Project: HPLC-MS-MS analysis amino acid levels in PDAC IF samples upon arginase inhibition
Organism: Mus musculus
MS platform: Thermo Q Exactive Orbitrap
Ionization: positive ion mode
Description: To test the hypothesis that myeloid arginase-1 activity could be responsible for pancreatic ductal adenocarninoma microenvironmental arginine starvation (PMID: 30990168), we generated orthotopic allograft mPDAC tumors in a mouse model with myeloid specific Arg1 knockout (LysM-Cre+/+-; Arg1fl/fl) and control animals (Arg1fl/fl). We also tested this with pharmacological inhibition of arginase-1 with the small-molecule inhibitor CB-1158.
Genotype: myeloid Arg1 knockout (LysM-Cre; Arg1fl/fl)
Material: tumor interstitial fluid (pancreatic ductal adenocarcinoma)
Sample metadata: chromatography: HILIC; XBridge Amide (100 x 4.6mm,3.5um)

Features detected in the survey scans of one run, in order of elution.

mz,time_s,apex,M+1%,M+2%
426.987,617,2.9e5,-,-
392.915,617,1.8e5,-,-
121.974,617,1.5e5,-,-
244.960,617,1.3e5,-,-
167.058,617,1.3e5,-,-
250.178,617,1.2e5,-,-
146.014,617,1.1e5,-,-
204.940,617,1.0e5,-,-
276.155,617,9.6e4,-,-
270.912,617,9.5e4,-,-
412.918,617,9.2e4,-,-
280.092,617,8.7e4,-,-
366.891,617,8.6e4,-,-
378.920,617,6.4e4,-,-
145.931,617,5.9e4,-,-
474.918,617,5.2e4,-,-
202.943,619,2.7e5,-,-
183.974,619,2.4e5,-,-
75.057,619,1.8e5,-,-
284.889,619,1.7e5,-,-
104.008,619,1.7e5,-,-
375.097,619,1.4e5,-,-
265.931,619,9.6e4,-,-
304.007,619,8.7e4,-,-
348.926,619,8.4e4,-,-
414.897,619,8.3e4,-,-
105.046,619,7.4e4,-,-
152.022,619,7.4e4,-,-
266.151,619,7.1e4,-,-
268.188,619,6.8e4,-,-
452.936,619,6.4e4,-,-
300.157,619,6.3e4,-,-
308.907,619,5.7e4,-,-
298.137,619,4.4e4,-,-
94.053,619,4.3e4,-,-
302.925,619,4.2e4,-,-
286.868,619,3.7e4,-,-
266.923,620,4.1e5,-,-
146.925,620,3.6e5,-,-
272.957,620,2.0e5,-,-
474.045,620,1.5e5,-,-
283.967,620,1.2e5,-,-
332.894,620,1.1e5,-,-
128.959,620,9.7e4,-,-
130.958,620,9.7e4,-,-
351.975,620,9.4e4,-,-
313.936,620,9.3e4,-,-
160.958,620,9.1e4,-,-
178.993,620,9.0e4,-,-
107.967,620,7.9e4,-,-
255.097,620,6.9e4,-,-
288.930,620,6.9e4,-,-
395.939,620,6.8e4,-,-
348.991,620,6.7e4,-,-
241.031,620,6.0e4,-,-
277.104,620,5.4e4,-,-
206.027,620,5.3e4,-,-
305.923,620,4.6e4,-,-
291.954,620,4.6e4,-,-
438.941,620,4.4e4,-,-
353.954,620,3.3e4,-,-
223.946,622,5.1e5,-,-
180.904,622,4.2e5,-,-
168.946,622,3.8e5,-,-
226.930,622,3.5e5,-,-
122.945,622,3.5e5,-,-
234.917,622,2.9e5,-,-
392.043,622,2.7e5,-,-
186.912,622,2.0e5,-,-
247.964,622,1.9e5,-,-
310.912,622,1.4e5,-,-
134.069,622,1.3e5,-,-
218.917,622,1.2e5,-,-
360.958,622,1.0e5,-,-
226.904,622,1.0e5,-,-
153.063,622,7.7e4,-,-
274.910,622,7.6e4,-,-
265.111,622,7.4e4,-,-
282.897,622,7.2e4,-,-
442.961,622,7.1e4,-,-
345.987,622,6.0e4,-,-
318.900,622,6.0e4,-,-
204.922,622,5.8e4,-,-
408.017,622,5.7e4,-,-
292.876,622,5.3e4,-,-
286.886,622,4.9e4,-,-
270.894,622,4.8e4,-,-
205.118,622,4.7e4,-,-
300.862,622,4.5e4,-,-
244.870,622,4.4e4,-,-
222.888,622,4.3e4,-,-
323.002,622,4.1e4,-,-
432.035,622,4.0e4,-,-
348.868,622,4.0e4,-,-
180.978,623,1.9e5,-,-
250.891,623,1.8e5,-,-
268.029,623,1.5e5,-,-
296.918,623,1.3e5,-,-
211.273,623,1.3e5,-,-
327.008,623,1.0e5,-,-
